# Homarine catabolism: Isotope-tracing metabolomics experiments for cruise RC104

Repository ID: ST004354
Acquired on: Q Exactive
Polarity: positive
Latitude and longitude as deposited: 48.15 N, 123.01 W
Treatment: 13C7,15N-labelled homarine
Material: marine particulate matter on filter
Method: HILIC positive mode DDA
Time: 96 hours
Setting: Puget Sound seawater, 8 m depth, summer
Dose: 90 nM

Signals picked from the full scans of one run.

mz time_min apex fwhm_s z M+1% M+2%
154.134 9.27 2.4e4 20 - - -
84.058 9.27 2.4e4 37 - - -
113.000 9.27 2.2e4 24 - - -
313.000 9.27 9.0e3 39 - - -
121.040 9.29 2.3e4 27 - - -
213.094 9.29 9.2e3 12 - - -
286.212 9.29 7.9e3 25 - - -
82.014 9.31 4.1e4 45 - - -
159.076 9.31 3.8e4 46 - - -
165.064 9.31 1.9e4 6 - - -
116.002 9.31 1.2e4 68 - - -
202.966 9.31 9.2e3 27 - - -
168.043 9.33 3.4e4 86 - - -
258.108 9.33 2.7e4 44 - - -
414.161 9.33 1.9e4 32 - - -
318.112 9.33 1.7e4 47 - - -
187.036 9.33 1.6e4 30 - - -
224.095 9.33 1.1e4 27 - - -
255.020 9.33 9.7e3 17 - - -
101.079 9.33 8.9e3 28 - - -
332.192 9.33 8.8e3 26 - - -
156.078 9.35 4.7e4 17 1 11 -
109.076 9.35 2.4e4 18 - - -
110.084 9.35 1.4e4 14 - - -
162.095 9.35 9.5e3 25 - - -
184.181 9.35 8.5e3 22 - - -
193.133 9.35 8.3e3 32 - - -
143.048 9.38 5.2e4 60 - - -
288.203 9.38 4.5e4 32 - - -
166.071 9.38 1.7e4 71 - - -
257.153 9.40 2.5e4 61 - - -
100.025 9.40 2.4e4 48 - - -
153.090 9.40 1.1e4 7 - - -
137.071 9.40 8.6e3 12 - - -
157.088 9.43 1.1e4 14 - - -
131.118 9.43 9.9e3 50 - - -
261.144 9.43 8.1e3 7 - - -
132.065 9.43 8.0e3 32 - - -
138.055 9.45 6.2e4 58 - - -
167.049 9.45 1.6e4 64 - - -
165.064 9.45 1.5e4 15 - - -
116.005 9.45 1.4e4 9 - - -
294.049 9.45 9.8e3 14 - - -
137.107 9.45 8.7e3 28 - - -
229.199 9.45 8.1e3 22 - - -
255.934 9.47 9.8e3 30 - - -
213.093 9.47 9.3e3 36 - - -
321.872 9.47 8.3e3 9 - - -
239.957 9.50 3.0e4 38 - - -
116.047 9.50 2.5e4 12 - - -
220.093 9.50 1.9e4 14 - - -
215.089 9.50 1.6e4 10 - - -
122.084 9.50 1.6e4 19 - - -
98.060 9.50 1.5e4 35 - - -
120.066 9.50 1.5e4 15 - - -
231.134 9.50 1.2e4 12 - - -
131.081 9.50 9.7e3 32 - - -
237.959 9.52 2.6e4 37 - - -
176.128 9.52 1.6e4 18 - - -
294.061 9.52 1.4e4 16 - - -
196.097 9.52 1.3e4 15 - - -
270.148 9.52 1.1e4 35 - - -
336.325 9.52 1.0e4 38 - - -
335.075 9.52 9.2e3 8 - - -
84.012 9.52 8.8e3 27 - - -
310.139 9.52 8.6e3 27 - - -
345.224 9.52 8.5e3 13 - - -
260.990 9.54 2.7e4 12 - - -
215.043 9.54 2.5e4 14 - - -
260.197 9.54 2.5e4 60 - - -
258.992 9.54 1.9e4 16 - - -
68.050 9.54 1.7e4 21 - - -
71.063 9.54 1.6e4 14 - - -
112.062 9.54 1.1e4 57 - - -
187.126 9.54 9.8e3 5 - - -
215.088 9.54 9.1e3 19 - - -
114.111 9.54 8.9e3 54 - - -
199.169 9.54 8.6e3 26 - - -
245.149 9.54 8.5e3 14 - - -
112.087 9.54 8.0e3 23 - - -
115.748 9.56 4.1e4 12 - - -
116.395 9.56 4.1e4 12 - - -
114.055 9.56 3.7e4 19 - - -
157.097 9.56 2.9e4 30 - - -
121.087 9.56 1.6e4 19 - - -
329.153 9.56 1.6e4 15 - - -
164.092 9.56 1.0e4 25 - - -
153.050 9.56 8.7e3 20 - - -
186.185 9.56 8.6e3 18 - - -
253.936 9.56 7.8e3 16 - - -
800.966 9.59 1.9e4 20 - - -
184.108 9.59 1.7e4 31 - - -
116.048 9.59 1.7e4 19 - - -
329.057 9.59 1.7e4 19 - - -
126.041 9.59 1.4e4 74 - - -
263.160 9.59 1.2e4 18 - - -
285.095 9.59 1.1e4 12 - - -
245.059 9.59 1.0e4 12 - - -
194.048 9.59 8.7e3 11 - - -
116.094 9.61 2.1e4 19 - - -
270.073 9.61 1.5e4 16 - - -
327.158 9.61 1.5e4 16 - - -
804.959 9.61 1.2e4 26 - - -
262.139 9.61 1.2e4 23 - - -
116.062 9.63 6.1e4 7 - - -
252.144 9.63 5.6e4 26 - - -
798.968 9.63 1.2e4 24 - - -
217.040 9.63 1.0e4 9 - - -
198.974 9.63 1.0e4 15 - - -
80.948 9.63 8.3e3 27 - - -
198.997 9.63 8.2e3 12 - - -
138.066 9.63 8.0e3 45 - - -
153.053 9.63 7.9e3 20 - - -
114.987 9.65 3.1e4 45 - - -
156.102 9.65 1.6e4 20 - - -
241.954 9.65 1.4e4 35 - - -
188.092 9.65 1.4e4 33 - - -
251.933 9.65 1.0e4 25 - - -
133.063 9.65 8.7e3 11 - - -
146.092 9.67 2.9e4 15 - - -
802.963 9.67 1.6e4 29 - - -
256.263 9.67 1.5e4 102 - - -
263.036 9.67 1.1e4 48 - - -
234.133 9.70 3.8e4 20 - - -
232.987 9.70 1.7e4 25 - - -
275.010 9.70 1.4e4 10 - - -
143.067 9.70 1.3e4 16 - - -
217.107 9.70 1.3e4 56 - - -
203.006 9.70 1.0e4 19 - - -
138.973 9.70 9.4e3 14 - - -
184.133 9.70 8.6e3 18 - - -
176.992 9.72 5.6e4 16 - - -
200.068 9.72 4.3e4 16 - - -
332.989 9.72 2.0e4 14 - - -
186.112 9.72 1.2e4 20 - - -
246.133 9.72 7.8e3 12 - - -
192.123 9.75 1.4e4 46 - - -
218.019 9.75 8.4e3 12 - - -
196.037 9.77 6.5e4 40 - - -
259.033 9.77 5.3e4 26 - - -
127.050 9.77 2.0e4 60 - - -
236.074 9.77 9.0e3 12 - - -
303.155 9.79 4.7e4 19 1 22 -
95.049 9.79 2.7e4 37 - - -
220.993 9.79 1.4e4 28 - - -
228.232 9.79 1.2e4 90 - - -
172.133 9.79 1.0e4 26 - - -
203.139 9.79 9.0e3 14 - - -
182.094 9.81 1.5e4 11 - - -
186.054 9.81 9.0e3 14 - - -
126.077 9.81 8.4e3 19 - - -
218.113 9.83 4.3e4 32 - - -
116.985 9.83 2.6e4 39 - - -
115.557 9.83 1.7e4 71 - - -
220.012 9.83 1.4e4 72 - - -
263.910 9.83 8.4e3 22 - - -
352.021 9.83 8.0e3 23 - - -
174.043 9.86 5.2e4 16 - - -
206.084 9.86 9.3e3 18 - - -
107.071 9.88 1.3e4 117 - - -
758.013 9.88 1.0e4 21 - - -
107.061 9.88 7.9e3 15 - - -
142.007 9.91 1.3e4 41 - - -
147.044 9.91 9.3e3 18 - - -
117.955 9.91 9.2e3 15 - - -
224.988 9.91 9.0e3 18 - - -
138.022 9.91 8.9e3 25 - - -
84.058 9.93 3.6e4 11 - - -
189.123 9.93 2.2e4 33 - - -
123.044 9.93 2.2e4 13 - - -
215.088 9.93 1.1e4 26 - - -
753.021 9.95 5.1e4 37 - - -
131.710 9.95 2.8e4 13 - - -
135.112 9.95 2.4e4 16 - - -
174.994 9.95 2.2e4 30 - - -
578.029 9.95 1.3e4 9 - - -
125.020 9.95 8.2e3 55 - - -
261.039 9.98 7.4e4 94 1 15 -
144.078 9.98 4.3e4 20 - - -
313.545 9.98 9.4e3 6 - - -
195.121 9.98 8.7e3 19 - - -
173.092 9.99 6.7e4 18 - - -
151.042 9.99 2.6e4 15 - - -
191.069 9.99 2.5e4 33 - - -
576.031 9.99 2.5e4 23 - - -
147.076 9.99 1.6e4 17 - - -
385.994 9.99 1.3e4 20 - - -
245.186 9.99 1.2e4 16 - - -
394.047 9.99 1.2e4 9 - - -
136.075 10.02 5.6e4 28 - - -
95.049 10.02 2.5e4 9 - - -
143.064 10.02 1.3e4 12 - - -
212.074 10.02 1.3e4 50 - - -
751.024 10.02 1.2e4 26 - - -
197.010 10.02 1.1e4 12 - - -
288.202 10.04 3.3e4 24 - - -
161.014 10.04 1.5e4 32 - - -
123.049 10.04 1.3e4 56 - - -
200.962 10.04 1.1e4 20 - - -
135.075 10.06 3.8e4 9 - - -
